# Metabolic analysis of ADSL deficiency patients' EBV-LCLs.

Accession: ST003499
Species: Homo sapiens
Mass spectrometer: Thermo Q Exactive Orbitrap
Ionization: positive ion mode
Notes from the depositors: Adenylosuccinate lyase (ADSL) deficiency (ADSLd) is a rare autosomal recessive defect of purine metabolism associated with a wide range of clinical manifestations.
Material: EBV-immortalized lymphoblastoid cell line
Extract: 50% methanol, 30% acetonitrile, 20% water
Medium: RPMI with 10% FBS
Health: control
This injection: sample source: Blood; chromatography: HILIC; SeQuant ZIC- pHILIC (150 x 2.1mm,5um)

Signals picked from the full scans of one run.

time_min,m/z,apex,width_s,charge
21.16,277.199,2.4e5,19,-
21.16,540.447,1.3e5,17,-
21.16,282.170,1.0e5,65,-
21.16,265.143,9.5e4,54,-
21.16,201.160,8.3e4,283,-
21.16,156.113,8.0e4,32,-
21.19,424.363,2.7e5,14,-
21.19,111.044,1.4e5,138,-
21.19,313.191,1.2e5,18,-
21.19,406.222,1.1e5,33,-
21.19,182.118,9.8e4,77,-
21.19,267.172,8.5e4,13,-
21.19,272.186,8.2e4,119,-
21.19,333.206,7.9e4,22,-
21.19,270.170,7.8e4,105,-
21.21,438.379,4.7e5,14,1
21.21,380.337,2.3e5,14,-
21.21,316.188,1.8e5,19,-
21.21,223.133,1.2e5,50,-
21.21,237.148,1.1e5,51,-
21.21,212.062,9.8e4,14,-
21.21,193.122,8.4e4,26,-
21.21,253.143,8.1e4,33,-
21.23,452.395,3.2e5,14,1
21.23,496.421,2.0e5,17,-
21.23,211.133,9.9e4,52,-
21.23,233.154,9.7e4,36,-
21.23,284.186,9.5e4,74,-
21.23,207.138,8.8e4,95,-
21.23,271.166,7.9e4,8,-
21.23,169.122,7.8e4,67,-
21.25,394.353,5.5e5,13,1
21.25,195.088,3.0e5,153,-
21.25,251.175,2.2e5,31,-
21.25,251.164,1.8e5,42,-
21.25,336.311,1.4e5,13,-
21.25,286.201,1.3e5,60,-
21.25,241.144,1.1e5,83,-
21.25,249.149,1.1e5,41,-
21.25,254.175,9.5e4,41,-
21.25,352.212,9.5e4,27,-
21.25,213.148,9.2e4,13,-
21.25,239.128,8.8e4,91,-
21.25,214.144,8.8e4,135,-
21.25,350.232,8.4e4,11,-
21.27,408.368,3.4e5,15,1
21.27,348.029,1.6e5,224,-
21.27,267.159,1.4e5,40,-
21.27,230.248,1.0e5,17,-
21.27,268.104,8.5e4,115,-
21.27,220.133,8.4e4,28,-
21.27,192.138,8.3e4,89,-
21.27,366.227,8.2e4,31,-
21.29,350.327,3.6e5,15,1
21.29,197.117,2.8e5,42,-
21.29,288.253,2.7e5,14,-
21.29,237.196,1.8e5,32,-
21.29,112.120,1.1e5,74,-
21.29,239.164,8.8e4,37,-
21.29,269.175,8.5e4,42,-
21.29,261.242,8.3e4,11,-
21.31,364.342,2.2e5,17,-
21.31,209.165,8.9e4,26,-
21.31,310.236,8.5e4,8,-
21.31,151.112,8.5e4,93,-
21.33,224.164,1.1e5,45,-
21.33,293.174,8.2e4,52,-
21.35,181.122,1.8e5,41,-
21.35,316.285,1.1e5,15,-
21.35,250.119,8.4e4,14,-
21.35,268.191,7.9e4,28,-
21.38,306.300,1.3e5,15,-
21.38,99.067,8.6e4,91,-
21.40,279.159,9.0e5,31,1
21.40,98.984,4.8e5,19,-
21.40,301.141,1.3e5,17,-
21.40,235.169,1.3e5,35,-
21.40,205.086,1.2e5,52,-
21.40,226.180,8.1e4,86,-
21.42,208.170,1.5e5,22,-
21.42,290.186,9.1e4,20,-
21.42,211.108,8.4e4,118,-
21.44,149.023,5.6e5,168,-
21.48,242.914,9.1e4,148,-
21.48,392.288,8.1e4,41,-
21.53,98.984,4.5e5,5,-
21.53,200.201,1.5e5,28,-
21.53,139.050,1.2e5,9,-
21.53,183.113,8.5e4,107,-
21.55,247.180,1.0e5,15,-
21.55,154.123,8.5e4,44,-
21.57,220.170,1.8e5,17,-
21.63,250.988,2.2e5,40,-
21.68,139.123,9.5e4,36,-
21.72,372.186,7.8e4,74,-
21.80,181.170,1.8e5,22,-
21.80,288.290,1.5e5,33,-
21.85,130.967,8.5e4,41,-
21.87,187.999,2.0e5,65,-
21.87,195.186,9.7e4,29,-
